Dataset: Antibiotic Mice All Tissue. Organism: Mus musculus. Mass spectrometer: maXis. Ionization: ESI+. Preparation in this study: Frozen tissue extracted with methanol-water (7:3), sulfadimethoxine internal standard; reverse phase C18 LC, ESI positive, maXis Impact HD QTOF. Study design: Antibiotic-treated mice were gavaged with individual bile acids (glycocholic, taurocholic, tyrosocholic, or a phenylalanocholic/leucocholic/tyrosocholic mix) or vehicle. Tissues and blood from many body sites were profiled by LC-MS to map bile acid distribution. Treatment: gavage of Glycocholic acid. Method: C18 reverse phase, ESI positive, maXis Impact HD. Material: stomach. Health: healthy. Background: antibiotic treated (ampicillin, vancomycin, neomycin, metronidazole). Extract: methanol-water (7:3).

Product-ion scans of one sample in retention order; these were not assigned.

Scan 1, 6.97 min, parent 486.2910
strong (>30%): 313.2766
medium (5-30%): 98.9846 104.1056 124.9983 155.0108 173.0245 184.0740 185.0809 314.2798 315.2744

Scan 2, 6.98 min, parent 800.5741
strong (>30%): 443.2487 502.3270
medium (5-30%): 104.1040 444.2558 445.2668 446.2654 503.3290 504.3427 507.2747
weak (<5%): 508.2699

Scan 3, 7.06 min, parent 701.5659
strong (>30%): 184.0737
medium (5-30%): 119.0079 185.0732 339.3018 349.2371 351.2050 449.2627
weak (<5%): 111.1167 187.1537

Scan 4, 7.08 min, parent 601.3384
strong (>30%): 341.3030
medium (5-30%): 98.9829 155.0142 163.0659 173.0173 184.0729 267.2695 342.2559 342.2750 342.3125

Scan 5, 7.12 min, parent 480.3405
strong (>30%): 104.1052 124.9996 181.0208 184.0722
medium (5-30%): 86.0947 98.9816 185.0673 240.0950 341.2993 480.3397

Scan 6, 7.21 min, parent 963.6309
strong (>30%): 482.3225
medium (5-30%): 341.3047 342.3054 464.3153 465.3087 480.3370 483.3309 484.3326
weak (<5%): 216.0646 466.3099

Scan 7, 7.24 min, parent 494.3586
strong (>30%): 104.1057 124.9995 184.0720
medium (5-30%): 86.0948 181.0224 240.0960 494.3598
weak (<5%): 105.1023 166.0582 185.0815

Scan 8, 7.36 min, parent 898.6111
strong (>30%): 546.3536
medium (5-30%): 104.1073 105.1102 184.0760 487.2808 488.2754 547.3574 548.3545
weak (<5%): 86.0971 524.3712

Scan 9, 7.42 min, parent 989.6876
strong (>30%): 524.3739 525.3693
medium (5-30%): 104.1077 184.0797 466.3442 526.3766
weak (<5%): 250.0894 525.3129 526.4099 527.3677

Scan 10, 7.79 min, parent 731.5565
strong (>30%): 377.2637
medium (5-30%): 184.0717 378.2671
weak (<5%): 379.2672

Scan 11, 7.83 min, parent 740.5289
strong (>30%): 184.0723 245.2248 263.2353 264.2357 337.2711 411.1990 740.5312
medium (5-30%): 246.2268 409.1998 413.1923

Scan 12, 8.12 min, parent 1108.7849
strong (>30%): 780.5480 781.5532
medium (5-30%): 721.4758 782.5604
weak (<5%): 722.4793 780.4271 783.5766

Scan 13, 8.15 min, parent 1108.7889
strong (>30%): 780.5511 781.5557
medium (5-30%): 721.4625 782.5601 783.5601
weak (<5%): 684.3304 722.5045 765.6486 780.4209 781.4766

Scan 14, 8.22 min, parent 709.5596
strong (>30%): 353.2654 379.2807
medium (5-30%): 354.2687 380.2835
weak (<5%): 349.2072 351.2426 355.2722 377.2660 381.2820

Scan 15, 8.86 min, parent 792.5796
strong (>30%): 184.0712
medium (5-30%): 123.1195 146.9821 147.9938 216.0660 420.2971 605.5154 605.5765 606.5770 729.4420

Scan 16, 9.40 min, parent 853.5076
strong (>30%): 283.9997 305.9804
medium (5-30%): 184.0725 268.0018 283.0215 306.9860 575.5032 576.5090 577.5161 853.5076

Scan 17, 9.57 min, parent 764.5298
strong (>30%): 184.0728
medium (5-30%): 186.0763 417.2326 460.2802
weak (<5%): 164.0104 185.0760 418.2390 502.2609 623.4865 623.5154

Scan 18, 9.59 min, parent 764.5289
strong (>30%): 184.0724
medium (5-30%): 148.0017 185.0766 417.2387 460.2781
weak (<5%): 125.0001 176.9901 186.0794 203.1807 418.2288

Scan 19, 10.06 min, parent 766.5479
strong (>30%): 184.0737
medium (5-30%): 185.0744 190.9038 223.0874 307.8054 339.2896 417.2400 460.2765 625.4974 705.4863

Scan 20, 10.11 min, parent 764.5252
strong (>30%): 184.0751
medium (5-30%): 164.0055 185.0752 417.2345 418.2387 460.2840 625.5251 764.5298
weak (<5%): 146.0108 382.1625

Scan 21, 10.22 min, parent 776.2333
strong (>30%): 223.0660 299.0581 355.0667 356.0647 359.0286 371.1009
medium (5-30%): 297.0788 357.0661 372.0956 429.0926

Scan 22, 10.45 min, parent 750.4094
strong (>30%): 709.3881 710.3947 711.3947
medium (5-30%): 285.1543 385.2990 695.3472 709.2828 712.3719 712.4043 713.3647

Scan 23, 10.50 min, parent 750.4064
strong (>30%): 709.3768 710.3749 711.3765
medium (5-30%): 712.3772
weak (<5%): 570.5138 709.2599 710.4689 711.2875 713.3788

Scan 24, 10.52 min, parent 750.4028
strong (>30%): 709.3818 710.3891 711.3890
medium (5-30%): 712.3810
weak (<5%): 709.2599 713.3890

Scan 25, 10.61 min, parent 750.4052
strong (>30%): 709.3783 710.3893 711.3718
medium (5-30%): 712.3907
weak (<5%): 710.2075 713.3788 713.4119

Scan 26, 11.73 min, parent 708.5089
strong (>30%): 495.2621 551.3233 552.3311 607.3854 663.4457
medium (5-30%): 439.2028 496.2671 551.2705 608.3840 664.4556

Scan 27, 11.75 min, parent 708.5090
strong (>30%): 495.2594 551.3217 552.3270 607.3951 608.3859 663.4525
medium (5-30%): 439.2044 496.2631 664.4359 664.4781

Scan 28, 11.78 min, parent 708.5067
strong (>30%): 495.2633 551.3239 552.3239 607.3865 608.3902 663.4501
medium (5-30%): 496.2764 553.3319 609.3944 664.4503

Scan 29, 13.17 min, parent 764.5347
strong (>30%): 184.0724
medium (5-30%): 146.9859 149.0027 185.0803 340.2664 399.2318 417.2304 460.2812 502.2758 603.5238

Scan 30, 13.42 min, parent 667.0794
strong (>30%): 622.0379
medium (5-30%): 217.0775 450.6712 540.0244 621.9654 623.0255 624.0369
weak (<5%): 393.9532 472.7857 500.0390

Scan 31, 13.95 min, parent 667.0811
strong (>30%): 621.9929 622.0391
medium (5-30%): 411.3914 539.9684 540.0320 621.8970 623.0287
weak (<5%): 304.7738 356.8727 477.9883
